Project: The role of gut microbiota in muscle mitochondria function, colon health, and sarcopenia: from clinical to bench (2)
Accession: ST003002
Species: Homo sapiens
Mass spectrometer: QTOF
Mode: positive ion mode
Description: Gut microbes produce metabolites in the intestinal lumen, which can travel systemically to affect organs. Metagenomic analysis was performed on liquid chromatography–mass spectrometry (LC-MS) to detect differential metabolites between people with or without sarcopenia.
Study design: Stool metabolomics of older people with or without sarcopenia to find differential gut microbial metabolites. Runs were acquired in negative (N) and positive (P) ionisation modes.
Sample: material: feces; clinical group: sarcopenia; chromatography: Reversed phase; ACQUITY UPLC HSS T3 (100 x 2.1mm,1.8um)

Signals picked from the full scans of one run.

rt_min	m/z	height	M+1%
5.51	828.496	9.0e2	107
5.51	665.812	7.5e2	-
5.51	817.491	7.3e2	151
5.51	656.607	7.2e2	-
5.51	1096.993	7.1e2	168
5.51	1082.319	7.1e2	175
5.51	666.604	7.1e2	-
5.51	666.803	6.3e2	-
5.51	666.013	5.7e2	-
5.51	665.412	5.7e2	-
5.51	664.619	5.7e2	-
5.51	655.814	5.5e2	-
5.51	1084.302	5.1e2	-
5.51	1084.635	4.4e2	-
5.51	235.097	4.1e2	-
5.51	664.419	4.0e2	-
5.51	658.199	3.4e2	-
5.51	405.141	3.3e2	-
5.51	826.266	1.3e3	71
5.51	827.256	1.2e3	50
5.51	403.142	1.2e3	-
5.51	665.611	1.1e3	-
5.51	828.745	1.0e3	54
5.51	664.820	8.4e2	-
5.51	1098.979	6.4e2	-
5.51	831.748	5.5e2	-
5.51	1095.339	5.4e2	179
5.51	831.497	5.0e2	-
5.51	665.022	4.1e2	-
5.51	832.987	3.7e2	-
5.51	666.214	2.9e2	-
5.51	830.235	2.8e2	-
5.52	837.272	1.6e3	52
5.52	838.262	1.6e3	122
5.52	674.416	1.2e3	-
5.52	674.617	1.2e3	-
5.52	839.751	1.2e3	64
5.52	839.503	7.9e2	160
5.52	673.426	7.4e2	-
5.52	675.408	6.9e2	-
5.52	674.218	6.7e2	-
5.52	843.745	6.5e2	-
5.52	673.826	5.9e2	-
5.52	673.626	5.7e2	-
5.52	674.819	5.5e2	-
5.52	832.737	5.4e2	-
5.52	675.808	4.8e2	-
5.52	842.755	4.1e2	-
5.52	477.120	3.9e2	-
5.52	99.980	3.5e2	-
5.52	843.493	3.4e2	152
5.52	840.989	3.2e2	-
5.53	848.528	1.5e3	-
5.53	848.278	1.5e3	61
5.53	849.269	1.4e3	132
5.53	850.758	1.3e3	60
5.53	683.423	1.2e3	-
5.53	683.222	1.2e3	-
5.53	850.510	1.1e3	85
5.53	675.608	9.5e2	-
5.53	837.021	9.0e2	155
5.53	684.214	8.6e2	-
5.53	848.028	8.6e2	55
5.53	683.623	7.9e2	-
5.53	682.430	7.3e2	-
5.53	684.414	7.2e2	-
5.53	682.230	6.5e2	-
5.53	684.015	6.2e2	-
5.53	685.206	5.5e2	-
5.53	854.752	5.4e2	68
5.53	842.504	5.3e2	-
5.53	684.613	5.1e2	-
5.53	853.761	4.7e2	-
5.53	853.509	4.3e2	-
5.53	854.504	4.1e2	-
5.53	490.351	3.6e2	-
5.53	851.996	3.5e2	-
5.53	682.030	3.3e2	-
5.54	692.228	1.2e3	-
5.54	861.764	1.1e3	63
5.54	692.028	1.1e3	-
5.54	693.020	9.0e2	-
5.54	861.517	8.7e2	121
5.54	859.034	7.9e2	167
5.54	683.023	7.4e2	-
5.54	691.236	7.2e2	-
5.54	692.430	7.0e2	-
5.54	691.827	6.4e2	-
5.54	865.757	5.3e2	-
5.54	866.006	5.2e2	-
5.54	682.633	4.4e2	-
5.54	863.004	4.2e2	-
5.54	683.822	4.2e2	-
5.54	692.627	4.1e2	-
5.55	871.282	1.4e3	139
5.55	870.292	1.3e3	71
5.55	860.276	1.3e3	146
5.55	872.771	1.1e3	61
5.55	691.035	8.4e2	-
5.55	693.220	8.2e2	-
